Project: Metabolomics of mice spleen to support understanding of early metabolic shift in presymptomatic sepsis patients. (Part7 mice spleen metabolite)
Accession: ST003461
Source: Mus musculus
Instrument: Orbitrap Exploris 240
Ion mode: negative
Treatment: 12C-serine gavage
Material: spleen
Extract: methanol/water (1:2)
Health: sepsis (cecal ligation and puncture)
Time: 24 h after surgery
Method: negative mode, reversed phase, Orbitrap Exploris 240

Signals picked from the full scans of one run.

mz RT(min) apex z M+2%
183.848 5.94 1.2e5 - -
488.053 5.94 7.2e4 - -
457.123 5.94 7.2e4 - -
456.030 5.94 6.3e4 - -
875.427 5.94 5.7e4 - -
356.183 5.94 5.5e4 - -
390.095 5.94 5.3e4 - -
354.021 5.95 3.6e5 - -
459.319 5.95 3.1e5 - -
276.102 5.95 2.7e5 - -
558.236 5.95 2.4e5 - -
356.017 5.95 2.1e5 - -
329.081 5.95 2.0e5 - -
355.028 5.95 1.6e5 - -
319.052 5.95 1.6e5 - -
357.025 5.95 1.3e5 - -
312.079 5.95 9.3e4 - -
244.076 5.95 8.2e4 - -
370.083 5.95 6.3e4 - -
93.035 5.95 6.1e4 - -
475.011 5.95 5.5e4 - -
297.143 5.95 5.4e4 - -
400.170 5.96 1.7e5 1 -
322.154 5.96 1.3e5 - -
538.165 5.96 1.2e5 - -
359.183 5.96 8.6e4 - -
343.149 5.96 8.2e4 - -
332.183 5.96 7.4e4 - -
368.159 5.96 5.7e4 - -
727.343 5.96 5.3e4 1 -
332.146 5.97 3.4e5 - -
287.125 5.97 1.1e5 - -
328.188 5.97 9.7e4 - -
334.189 5.97 8.7e4 - -
314.136 5.97 6.2e4 - -
358.047 5.98 3.1e5 - -
519.268 5.98 2.4e5 - -
281.112 5.98 2.1e5 - -
313.049 5.98 2.1e5 - -
348.018 5.98 2.0e5 - -
349.026 5.98 1.7e5 - -
481.242 5.98 1.3e5 - -
359.055 5.98 1.1e5 - -
380.194 5.98 1.1e5 - -
383.995 5.98 1.1e5 - -
342.052 5.98 9.6e4 - -
354.052 5.98 8.4e4 - -
427.042 5.98 6.9e4 - -
385.991 5.98 6.8e4 - -
128.035 5.98 6.7e4 - -
458.980 5.98 6.7e4 - -
642.305 5.98 5.5e4 - -
350.015 5.98 5.3e4 - -
641.346 5.99 2.5e5 2 -
444.197 5.99 1.4e5 1 -
350.172 5.99 1.1e5 - -
408.178 5.99 1.1e5 - -
413.204 5.99 5.4e4 - -
267.081 6.01 2.4e5 - -
721.307 6.01 1.6e5 - -
643.379 6.01 1.3e5 - -
344.031 6.02 2.3e5 - -
267.096 6.02 2.0e5 - -
345.039 6.02 1.9e5 - -
210.077 6.02 1.5e5 - -
335.011 6.02 1.4e5 - -
299.034 6.02 1.3e5 - -
544.148 6.02 1.3e5 - -
288.157 6.02 1.1e5 - -
334.002 6.02 1.1e5 - -
336.170 6.02 8.9e4 - -
393.191 6.02 7.6e4 - -
340.037 6.02 7.2e4 - -
471.208 6.02 6.5e4 - -
338.149 6.02 6.2e4 - -
343.199 6.03 4.3e5 - -
300.193 6.03 4.1e5 1 -
414.186 6.03 2.0e5 1 -
875.427 6.03 1.8e5 1 -
457.192 6.03 1.6e5 - -
399.111 6.03 1.3e5 - -
343.995 6.03 1.2e5 - -
291.102 6.03 1.0e5 - -
582.192 6.03 9.1e4 - -
406.194 6.03 7.9e4 - -
363.134 6.03 6.7e4 - -
477.127 6.03 6.3e4 - -
363.188 6.03 5.3e4 - -
474.294 6.04 1.7e5 - -
542.282 6.04 1.4e5 - -
308.138 6.04 8.6e4 - -
372.063 6.04 5.9e4 - -
321.985 6.05 4.6e5 - -
308.125 6.05 4.3e5 1 -
464.265 6.05 2.8e5 1 32
357.961 6.05 2.3e5 - -
520.112 6.05 2.2e5 1 -
323.982 6.05 1.7e5 - -
491.284 6.05 1.6e5 - -
287.016 6.05 1.3e5 - -
